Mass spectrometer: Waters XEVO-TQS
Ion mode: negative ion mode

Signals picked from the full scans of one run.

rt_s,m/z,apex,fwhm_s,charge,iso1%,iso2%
377,351.266,2.9e6,14,-,-,-
377,351.074,2.8e6,12,-,-,-
377,661.140,2.5e6,10,-,-,-
377,212.703,2.4e6,41,-,-,-
377,323.862,1.9e6,18,-,-,-
379,169.222,6.8e6,49,-,-,-
379,378.990,4.5e6,12,-,-,-
379,661.268,3.5e6,8,-,-,-
379,350.946,2.6e6,16,-,-,-
379,126.893,2.1e6,37,-,-,-
379,148.794,1.8e6,18,-,-,-
381,183.182,6.3e6,24,-,-,-
381,659.091,5.5e6,6,-,-,-
381,659.411,5.2e6,8,-,-,-
381,659.155,5.0e6,6,-,-,-
381,659.283,4.6e6,6,-,-,-
381,659.539,4.5e6,6,-,-,-
381,659.219,4.3e6,16,-,-,-
381,659.475,3.8e6,12,-,-,-
381,227.175,3.8e6,14,-,-,-
381,659.027,3.6e6,18,-,-,-
381,659.347,3.2e6,12,-,-,-
381,658.963,2.8e6,12,-,-,-
381,661.012,2.4e6,10,-,-,-
381,660.371,2.2e6,10,-,-,-
383,62.211,8.4e6,12,-,-,-
383,337.180,6.8e6,16,-,-,-
383,337.244,6.2e6,18,-,-,-
383,337.308,5.3e6,14,-,-,-
383,336.732,4.1e6,20,-,-,-
383,213.023,3.2e6,51,-,-,-
383,146.361,2.6e6,16,-,-,-
383,136.307,2.2e6,65,-,-,-
383,316.563,2.0e6,59,-,-,-
383,324.310,1.7e6,27,-,-,-
385,410.171,8.1e6,18,-,-,-
385,336.988,7.3e6,12,-,-,-
385,410.107,7.2e6,18,-,-,-
385,410.299,7.0e6,18,-,-,-
385,337.116,6.8e6,14,-,-,-
385,410.235,6.8e6,6,-,-,-
385,410.363,6.6e6,16,-,-,-
385,410.043,6.5e6,14,-,-,-
385,336.860,6.5e6,20,-,-,-
385,409.915,6.0e6,18,-,-,-
385,337.372,5.6e6,18,-,-,-
385,410.427,5.4e6,20,-,-,-
385,409.851,5.3e6,18,-,-,-
385,409.787,5.1e6,16,-,-,-
385,409.979,5.1e6,10,-,-,-
385,410.555,5.0e6,14,-,-,-
385,337.436,4.9e6,14,-,-,-
385,409.723,4.7e6,18,-,-,-
385,337.500,4.2e6,18,-,-,-
385,410.491,3.8e6,18,-,-,-
385,316.307,2.1e6,22,-,-,-
385,213.151,2.0e6,37,-,-,-
385,182.414,1.6e6,18,-,-,-
387,168.582,7.6e6,35,-,-,-
387,336.924,7.3e6,18,-,-,-
387,337.052,5.7e6,16,-,-,-
387,336.796,5.4e6,16,-,-,-
387,213.087,3.7e6,16,-,-,-
387,169.415,3.1e6,43,-,-,-
389,674.392,9.8e6,8,-,-,-
389,328.472,9.7e6,12,-,-,-
389,674.136,9.6e6,8,-,-,-
389,328.408,9.3e6,12,-,-,-
389,393.076,8.7e6,12,-,-,-
389,183.054,6.6e6,14,-,-,-
389,183.311,6.2e6,14,-,-,-
389,393.012,5.6e6,14,-,-,-
389,392.948,5.4e6,16,-,-,-
389,393.332,5.1e6,10,-,-,-
389,353.187,4.2e6,16,-,-,-
389,393.460,4.1e6,12,-,-,-
389,353.379,4.0e6,18,-,-,-
389,352.931,3.8e6,22,-,-,-
392,327.896,9.9e6,12,-,-,-
392,672.791,7.9e6,10,-,-,-
392,674.520,7.2e6,14,-,-,-
392,393.396,5.9e6,12,-,-,-
392,393.204,5.7e6,12,-,-,-
392,393.268,5.0e6,14,-,-,-
392,392.820,4.2e6,12,-,-,-
392,212.959,3.2e6,45,-,-,-
392,352.867,2.9e6,14,-,-,-
392,365.032,2.5e6,10,-,-,-
392,365.289,2.3e6,14,-,-,-
392,212.639,2.2e6,63,-,-,-
394,393.140,5.9e6,12,-,-,-
394,392.756,4.2e6,14,-,-,-
394,409.659,3.5e6,16,-,-,-
394,250.098,3.3e6,31,-,-,-
394,352.803,2.6e6,16,-,-,-
394,212.831,2.3e6,59,-,-,-
394,352.739,2.1e6,16,-,-,-
396,168.902,8.6e6,55,-,-,-
396,168.518,7.3e6,49,-,-,-
396,392.884,4.9e6,12,-,-,-
396,392.692,3.4e6,10,-,-,-
398,168.838,9.3e6,53,-,-,-
398,233.066,6.1e6,10,-,-,-
400,169.094,8.6e6,51,-,-,-
400,232.681,5.8e6,6,-,-,-
400,316.819,2.6e6,10,-,-,-
402,168.710,9.7e6,39,-,-,-
402,169.158,9.5e6,39,-,-,-
402,168.454,5.5e6,45,-,-,-
402,169.351,4.4e6,35,-,-,-
402,135.603,3.2e6,20,-,-,-
402,250.162,2.1e6,18,-,-,-
404,367.337,9.7e6,8,-,-,-
404,341.726,9.3e6,14,-,-,-
404,342.174,8.9e6,16,-,-,-
404,168.646,8.9e6,53,-,-,-
404,342.110,8.7e6,8,-,-,-
404,341.790,8.6e6,8,-,-,-
404,367.401,8.4e6,8,-,-,-
404,367.273,8.2e6,8,-,-,-
404,342.367,7.8e6,10,-,-,-
404,367.145,7.8e6,8,-,-,-
404,342.046,7.7e6,16,-,-,-
404,342.302,7.6e6,12,-,-,-
404,353.251,6.1e6,6,-,-,-
404,424.001,5.7e6,12,-,-,-
404,407.098,4.5e6,10,-,-,-
404,353.443,4.3e6,8,-,-,-
404,423.937,4.2e6,20,-,-,-
404,352.995,3.9e6,24,-,-,-
404,406.970,3.1e6,10,-,-,-
406,424.129,6.4e6,14,-,-,-
406,470.227,5.9e6,8,-,-,-
406,135.539,5.4e6,12,-,-,-
406,424.257,5.2e6,14,-,-,-
406,423.745,4.9e6,18,-,-,-
406,135.731,4.1e6,41,-,-,-
406,598.912,4.0e6,8,-,-,-
406,135.987,3.7e6,47,-,-,-
406,136.243,3.0e6,80,-,-,-
406,176.395,2.9e6,29,-,-,-
408,304.397,8.8e6,18,-,-,-
408,147.258,8.7e6,35,-,-,-
408,175.434,8.5e6,29,-,-,-
408,305.294,7.9e6,24,-,-,-
408,146.425,7.8e6,39,-,-,-
408,147.322,7.4e6,22,-,-,-
408,435.013,5.3e6,14,-,-,-
408,175.946,4.7e6,16,-,-,-
408,434.693,4.6e6,22,-,-,-
408,434.949,4.6e6,18,-,-,-
408,135.923,4.4e6,20,-,-,-
408,176.843,3.6e6,61,-,-,-
408,135.795,3.4e6,96,-,-,-
408,248.241,3.0e6,31,-,-,-
410,424.065,8.2e6,12,-,-,-
410,424.193,8.2e6,18,-,-,-
410,424.385,6.0e6,12,-,-,-
410,135.859,3.3e6,120,-,-,-
410,175.626,3.3e6,16,-,-,-
410,176.267,2.9e6,12,-,-,-
412,305.358,6.9e6,12,-,-,-
412,304.333,4.8e6,12,-,-,-
412,434.501,4.1e6,16,-,-,-
412,175.882,4.0e6,27,-,-,-
412,176.779,3.9e6,29,-,-,-
412,226.278,3.2e6,37,-,-,-
412,159.169,3.1e6,10,-,-,-
412,245.680,2.8e6,16,-,-,-
412,246.128,2.1e6,16,-,-,-
414,175.690,3.8e6,16,-,-,-
414,176.971,3.1e6,69,-,-,-
414,175.562,2.9e6,12,-,-,-
416,136.435,9.6e6,90,-,-,-
416,134.258,6.0e6,16,-,-,-
416,434.885,5.4e6,16,-,-,-
416,133.297,4.2e6,71,-,-,-
416,146.361,4.0e6,33,-,-,-
416,176.907,3.7e6,67,-,-,-
416,176.138,3.3e6,29,-,-,-
416,162.050,3.1e6,22,-,-,-
416,177.163,2.7e6,18,-,-,-
416,327.320,2.5e6,16,-,-,-
418,230.888,9.9e6,20,-,-,-
418,231.081,8.9e6,16,-,-,-
418,353.123,8.7e6,8,-,-,-
418,353.059,7.8e6,14,-,-,-
418,353.379,6.7e6,8,-,-,-
418,352.867,6.7e6,14,-,-,-
418,353.251,6.1e6,10,-,-,-
418,176.715,4.4e6,39,-,-,-
418,175.818,4.3e6,22,-,-,-
418,176.651,4.0e6,55,-,-,-
418,246.064,3.7e6,27,-,-,-
418,245.872,3.6e6,16,-,-,-
418,279.041,2.8e6,29,-,-,-
418,245.616,2.7e6,12,-,-,-
418,228.775,1.9e6,14,-,-,-
420,230.568,9.6e6,90,-,-,-
420,230.440,8.8e6,18,-,-,-
